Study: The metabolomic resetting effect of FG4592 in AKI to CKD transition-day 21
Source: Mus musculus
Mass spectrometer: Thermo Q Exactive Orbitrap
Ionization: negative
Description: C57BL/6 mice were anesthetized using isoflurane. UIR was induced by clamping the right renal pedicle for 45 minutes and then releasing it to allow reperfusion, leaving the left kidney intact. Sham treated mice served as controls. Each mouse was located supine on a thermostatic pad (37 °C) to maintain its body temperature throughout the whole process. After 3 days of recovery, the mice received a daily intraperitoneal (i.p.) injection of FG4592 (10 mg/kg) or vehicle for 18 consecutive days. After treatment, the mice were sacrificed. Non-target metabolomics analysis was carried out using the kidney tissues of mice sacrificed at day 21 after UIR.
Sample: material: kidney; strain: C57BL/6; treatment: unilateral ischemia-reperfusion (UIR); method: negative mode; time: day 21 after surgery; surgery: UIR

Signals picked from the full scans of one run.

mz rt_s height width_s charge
156.029 693 4.2e4 61 -
169.061 693 3.4e4 60 -
87.007 694 3.9e5 27 -
125.927 694 2.1e5 11 -
143.914 694 9.0e4 10 -
344.154 694 7.7e4 5 -
185.010 694 5.1e4 6 -
134.888 694 4.8e4 5 -
100.924 694 4.5e4 10 -
201.905 694 4.2e4 4 -
187.050 694 2.9e4 17 -
148.905 694 2.6e4 5 -
446.183 695 7.0e5 3 1
146.965 695 2.8e5 7 -
150.888 695 2.7e5 9 -
161.912 695 9.6e4 10 -
152.885 695 8.7e4 9 -
146.907 695 6.5e4 7 -
135.019 695 6.2e4 41 -
215.032 695 5.3e4 10 -
119.946 695 5.1e4 6 -
453.159 695 4.2e4 9 -
138.001 695 2.8e4 5 -
320.079 696 1.8e5 4 -
120.895 696 4.9e4 8 -
151.888 696 3.1e4 4 -
195.065 696 3.0e4 5 -
179.034 696 2.9e4 33 -
115.058 696 2.9e4 27 -
163.014 696 2.6e4 15 -
129.037 697 1.7e5 508 -
174.055 697 3.4e4 40 -
471.162 698 2.3e5 4 -
498.181 698 2.3e5 4 -
142.923 698 1.6e5 10 -
178.025 698 3.9e4 9 -
147.019 698 3.6e4 15 -
118.014 698 3.4e4 15 -
163.050 698 2.9e4 13 -
247.101 699 5.5e5 5 -
435.166 699 3.7e5 7 1
333.208 699 1.8e5 8 1
329.234 699 1.4e5 15 -
203.110 699 1.0e5 5 -
162.841 699 7.6e4 10 -
452.157 699 6.8e4 5 -
377.234 699 5.0e4 10 -
96.958 699 4.0e4 8 -
315.197 699 3.7e4 7 -
243.196 699 3.5e4 14 -
176.010 699 2.9e4 14 -
249.149 699 2.6e4 9 -
323.021 700 1.9e5 15 -
277.145 700 1.4e5 8 -
208.934 700 1.3e5 12 -
425.138 700 1.2e5 6 -
420.243 700 1.2e5 9 -
444.243 700 1.0e5 4 -
283.192 700 8.5e4 12 -
210.931 700 6.2e4 13 -
305.097 700 6.1e4 28 -
343.995 700 4.2e4 28 -
334.050 700 2.9e4 5 -
638.249 702 5.0e5 5 2
434.258 702 3.1e5 5 1
155.067 702 2.0e5 5 -
155.192 702 1.4e5 4 -
185.081 702 6.8e4 119 -
149.023 702 6.6e4 291 -
138.026 702 5.3e4 35 -
131.034 702 2.5e5 140 -
215.165 702 1.5e5 8 -
275.150 702 1.4e5 4 -
590.249 702 1.1e5 6 2
336.185 702 1.0e5 4 -
367.243 702 7.9e4 6 -
580.277 702 4.7e4 10 -
351.219 702 4.1e4 11 -
192.911 704 3.3e5 12 -
196.902 704 2.4e5 12 -
436.275 704 1.4e5 11 -
214.859 704 8.4e4 10 -
196.894 704 8.4e4 6 -
475.035 704 7.4e4 14 -
337.206 704 5.8e4 7 -
324.021 704 4.1e4 10 -
436.201 704 4.1e4 13 -
235.953 704 3.8e4 15 -
229.144 704 3.5e4 22 -
132.055 704 3.0e4 14 -
272.884 704 5.7e5 12 -
411.243 704 3.3e5 11 1
325.018 704 9.9e4 12 -
502.150 704 8.3e4 6 -
477.127 704 6.6e4 6 -
383.211 704 6.2e4 3 -
406.227 704 5.9e4 5 -
408.243 704 5.6e4 7 -
438.109 704 4.8e4 13 -
400.998 704 4.0e4 8 -
424.238 704 3.7e4 15 -
440.232 704 3.6e4 8 -
396.061 704 3.4e4 13 -
241.181 704 3.2e4 11 -
135.970 705 5.2e5 47 -
137.023 705 3.2e5 146 -
171.830 705 2.2e5 9 -
125.023 705 1.3e5 153 -
475.130 705 1.1e5 4 -
273.883 705 9.6e4 12 -
365.200 705 9.4e4 6 -
485.159 705 7.5e4 7 -
227.165 705 6.6e4 11 -
164.839 705 6.6e4 4 -
173.828 705 5.5e4 22 -
218.852 705 4.2e4 8 -
154.013 705 2.7e4 7 -
635.266 707 7.0e5 5 2
293.176 707 4.1e5 10 1
169.833 707 3.7e5 15 -
167.836 707 3.5e5 15 -
217.853 707 2.2e5 11 -
350.040 707 1.7e5 14 -
294.831 707 1.5e5 6 -
473.038 707 1.4e5 15 1
283.068 707 1.3e5 5 -
376.217 707 1.2e5 12 -
316.890 707 1.1e5 24 -
516.087 707 6.2e4 9 -
533.006 707 5.9e4 11 -
393.232 707 5.7e4 4 -
337.089 707 5.6e4 11 -
213.879 707 5.2e4 15 -
186.076 707 3.9e4 31 -
189.861 707 3.8e4 5 -
427.219 707 3.7e4 9 -
267.161 707 3.6e4 7 -
575.052 707 3.4e4 8 -
152.070 707 3.1e4 21 -
497.075 707 3.0e4 11 -
189.076 707 2.9e4 12 -
185.117 707 2.7e4 16 -
115.919 708 7.0e5 40 -
152.034 708 4.1e5 5 -
148.042 708 3.8e5 8 -
251.165 708 9.1e4 8 -
114.018 708 7.8e4 76 -
125.899 708 7.6e4 11 -
517.082 708 5.7e4 16 -
149.999 708 4.0e4 10 -
185.962 708 3.5e4 14 -
188.056 708 3.1e4 13 -
438.217 708 3.1e4 5 -
166.025 708 3.0e4 14 -
180.029 708 2.9e4 8 -
247.134 708 2.8e4 9 -
213.025 708 2.5e4 7 -
447.135 709 6.3e5 5 1
360.110 709 1.4e5 4 -
168.066 709 3.9e4 23 -
404.105 709 3.9e4 7 -
208.097 709 3.0e4 10 -
178.993 709 2.6e4 10 -
528.200 711 2.2e5 4 -
511.209 711 1.7e5 3 -
161.035 711 7.7e4 10 -
215.128 711 3.6e4 35 -
295.104 711 3.4e4 12 -
132.065 711 3.0e4 10 -
448.274 711 2.0e5 8 -
178.086 711 3.6e4 25 -
253.181 711 3.5e4 7 -
134.046 712 7.2e5 24 -
142.923 712 2.6e5 14 -
598.248 712 1.9e5 4 2
255.197 712 4.1e4 9 -
166.993 712 3.3e4 30 -
146.965 713 4.8e5 19 -
267.127 713 3.5e5 7 1
378.232 713 2.5e5 5 1
308.993 713 9.6e4 19 -
196.984 713 6.2e4 80 -
265.145 713 2.9e4 8 -
180.972 713 2.8e4 9 -
256.192 713 5.9e4 5 -
542.337 713 5.7e4 44 -
411.122 713 3.3e4 2 -
644.313 714 9.7e4 3 1
100.039 714 2.9e4 20 -
163.003 714 2.7e4 10 -
160.975 714 2.6e4 18 -
129.974 714 4.9e4 13 -
313.239 714 4.9e4 14 -
132.011 714 3.0e4 9 -
162.981 714 2.9e4 18 -
449.220 714 2.7e4 3 -
159.055 714 2.7e4 11 -
151.025 715 2.9e5 193 -
435.166 715 1.6e5 4 -
348.185 715 6.2e4 4 -
449.277 715 5.5e4 10 -
492.301 715 3.8e4 5 -
381.265 715 3.2e4 7 -
153.066 715 3.1e4 13 -
208.082 715 3.1e4 4 -
154.013 715 3.0e4 12 -
127.002 715 2.7e4 6 -
174.076 715 2.5e4 7 -
135.970 716 4.9e5 10 -
134.898 716 5.4e4 10 -
112.039 716 4.0e4 19 -
176.010 716 3.2e4 12 -
180.059 716 3.1e4 15 -
183.076 716 2.9e4 18 -
608.319 716 2.6e4 8 -
152.885 717 9.8e4 28 -
612.263 717 8.2e4 4 -
249.150 717 4.1e4 11 -
350.201 717 3.9e4 2 -
163.050 717 3.6e4 9 -
115.058 717 3.1e4 8 -
123.055 717 2.9e4 5 -
172.039 717 2.8e4 14 -
150.888 717 3.2e5 25 -
125.899 717 6.6e4 14 -
162.048 717 5.6e4 125 -
215.032 717 4.9e4 25 -
151.888 717 4.0e4 19 -
427.220 717 3.2e4 6 -
189.030 717 3.1e4 11 -
116.933 717 2.7e4 5 -
187.050 717 2.7e4 14 -
120.895 718 6.8e4 33 -
239.165 718 4.6e4 8 -
453.282 718 3.2e4 13 -
449.182 718 7.7e4 3 -
612.765 718 4.1e4 4 -
141.066 718 2.8e4 12 -
335.223 719 4.1e5 7 1
824.387 719 4.9e4 10 -
176.034 719 3.6e4 15 -
424.217 719 2.7e4 2 -
277.145 719 2.6e5 5 -
322.094 719 1.0e5 3 -
598.749 719 8.9e4 3 -
294.208 719 7.5e4 3 -
598.248 719 6.9e4 3 -
162.030 719 3.0e4 26 -
173.828 719 2.8e4 7 -
132.899 720 4.1e5 18 -
117.018 720 3.4e5 159 -
153.029 720 1.3e5 137 -
172.060 720 4.0e4 41 -
178.843 720 2.8e4 22 -
148.042 721 4.3e5 21 -
142.923 721 3.2e5 11 -
336.195 721 2.6e5 4 -
363.214 721 2.5e5 3 -
118.898 721 2.2e5 22 -
346.224 721 2.1e5 4 -
270.208 721 1.5e5 4 -
146.907 721 9.2e4 88 -
148.905 721 3.8e4 18 -
227.067 721 3.6e4 10 -
466.210 721 3.1e4 3 -
132.055 721 2.8e4 10 -
249.117 722 3.6e5 4 1
374.958 722 1.2e5 13 -
641.266 722 1.0e5 4 -
546.282 722 3.9e4 7 -
353.015 722 3.8e4 5 -
136.014 722 3.8e4 20 -
117.918 722 3.8e4 19 -
185.092 722 3.7e4 41 -
910.555 722 3.0e4 4 -
600.287 723 1.4e5 4 1
376.955 723 6.3e4 10 -
115.943 723 5.4e4 74 -
492.301 723 4.0e4 4 -
167.931 723 3.7e4 17 -
118.014 723 3.6e4 23 -
192.102 723 3.2e4 6 -
269.088 723 2.9e4 19 -
372.961 723 9.0e4 14 -
201.905 723 7.5e4 19 -
119.946 723 6.2e4 19 -
307.192 723 5.3e4 8 -
353.234 723 4.0e4 4 -
163.907 723 3.8e4 5 -
142.926 723 3.1e4 8 -
125.042 723 2.8e4 7 -
87.007 724 3.7e5 88 -
452.279 724 1.3e5 74 -
402.232 724 5.7e4 11 -
333.208 724 3.8e4 5 -
161.912 725 1.4e5 25 -
136.862 725 1.1e5 12 -
627.268 725 5.1e4 3 -
316.936 725 4.8e4 3 -
811.534 725 3.0e4 13 -
145.998 725 2.8e4 4 -
414.186 725 6.2e5 4 1
132.866 725 3.4e5 11 -
134.864 725 2.0e5 10 -
299.159 725 1.6e5 4 -
514.112 725 9.6e4 4 -
664.421 725 7.9e4 57 -
477.182 725 5.9e4 3 -
143.053 725 4.2e4 18 -
170.081 725 3.7e4 32 -
181.062 725 3.4e4 21 -
159.055 725 3.4e4 13 -
210.077 725 3.1e4 14 -
223.046 725 2.9e4 21 -
163.050 725 2.8e4 4 -
142.923 727 2.7e5 4 -
289.112 727 2.6e5 3 -
391.213 727 1.3e5 3 -
336.985 727 8.5e4 7 -
426.233 727 4.8e4 3 -
258.153 727 4.8e4 7 -
161.081 727 2.9e4 10 -
351.221 727 1.1e5 7 -
157.049 727 4.5e4 47 -
85.028 727 3.0e4 21 -
249.117 728 7.0e5 5 -
515.187 728 4.6e5 5 -
503.162 728 4.5e5 5 -
530.181 728 4.3e5 5 -
169.833 728 3.6e5 16 -
453.169 728 3.3e5 3 1
501.181 728 2.8e5 6 1
96.008 728 2.3e5 98 -
123.901 728 1.9e5 120 -
288.986 728 1.3e5 9 -
480.188 728 1.3e5 6 -
410.259 728 9.9e4 14 -
125.899 728 8.1e4 7 -
517.118 728 8.1e4 3 -
173.828 728 5.4e4 13 -
162.055 728 4.6e4 62 -
109.039 728 4.4e4 39 -
163.014 728 2.9e4 21 -
528.199 730 3.6e5 6 1
511.209 730 1.8e5 5 -
331.268 730 5.3e4 13 -
434.259 730 5.3e4 13 -
166.993 730 4.1e4 9 -
305.097 730 4.0e4 23 -
119.024 730 3.7e4 20 -
169.014 730 3.4e4 26 -
390.233 731 3.5e5 7 1
272.884 731 3.3e5 9 -
608.238 731 3.2e5 6 -
192.911 731 2.7e5 12 -
217.853 731 2.6e5 9 -
323.021 731 1.8e5 12 -
473.039 731 1.6e5 32 1
119.034 731 1.5e5 380 -
214.859 731 1.1e5 6 -
824.388 731 9.1e4 10 -
395.248 733 6.6e5 13 1
294.831 733 2.7e5 6 -
229.181 733 2.0e5 9 -
196.902 733 1.9e5 12 -
293.178 733 1.9e5 8 -
299.259 733 1.7e5 16 -
500.058 733 1.3e5 32 -
331.978 733 9.1e4 13 -
273.884 733 7.9e4 8 -
325.019 733 7.4e4 14 -
533.005 733 7.2e4 35 -
256.077 733 7.0e4 9 -
450.290 733 6.8e4 8 -
189.041 733 5.2e4 48 -
213.113 733 4.7e4 55 -
353.980 734 3.6e5 7 -
388.974 734 1.1e5 18 -
424.238 734 9.6e4 29 -
386.977 734 8.0e4 14 -
124.014 734 6.4e4 89 -
285.207 734 6.1e4 28 -
462.291 734 5.7e4 9 -
351.103 734 4.8e4 6 -
360.084 734 4.6e4 9 -
82.953 734 3.8e4 26 -
199.035 734 3.6e4 8 -
183.075 734 3.3e4 13 -
605.256 736 4.7e5 6 2
362.201 736 2.1e5 6 -
582.252 736 1.8e5 7 -
408.919 736 1.6e5 16 -
171.831 736 1.5e5 14 -
310.988 736 1.3e5 10 -
406.922 736 9.6e4 14 -
410.916 736 8.8e4 19 -
238.913 736 7.9e4 30 -
424.077 736 6.7e4 10 -
390.971 736 5.5e4 14 -
124.998 736 5.4e4 62 -
